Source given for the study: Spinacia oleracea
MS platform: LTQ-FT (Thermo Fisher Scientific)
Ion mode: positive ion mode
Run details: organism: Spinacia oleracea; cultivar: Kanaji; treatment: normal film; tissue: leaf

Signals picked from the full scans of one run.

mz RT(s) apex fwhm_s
495.332 1409 9.6e3 9
1001.425 1409 8.2e3 11
693.278 1411 1.0e4 7
1018.452 1411 1.0e4 11
810.889 1411 9.1e3 63
825.392 1411 7.6e3 19
856.606 1413 1.1e4 7
1177.494 1415 2.1e4 7
785.382 1415 1.2e4 10
308.001 1415 8.8e3 44
1383.611 1415 8.5e3 8
425.268 1417 1.1e4 48
309.998 1417 1.1e4 32
1039.468 1419 1.9e4 8
787.398 1419 1.3e4 12
502.581 1419 1.3e4 31
460.700 1419 1.2e4 31
215.596 1419 9.7e3 8
368.563 1419 9.1e3 24
1025.505 1419 9.1e3 10
610.213 1419 7.7e3 49
469.354 1419 7.5e3 19
251.128 1419 7.2e3 8
903.389 1421 2.7e4 8
394.888 1421 1.3e4 40
425.260 1421 1.1e4 14
633.241 1421 1.0e4 10
381.036 1421 9.5e3 17
1053.348 1421 9.1e3 10
677.284 1421 7.0e3 10
933.456 1423 1.9e4 8
789.768 1423 1.6e4 46
1155.285 1423 9.8e3 8
581.189 1425 2.2e4 8
929.476 1425 1.9e4 10
308.124 1425 1.8e4 8
691.066 1425 1.7e4 46
797.434 1425 1.6e4 6
552.852 1425 1.5e4 45
899.374 1425 1.5e4 10
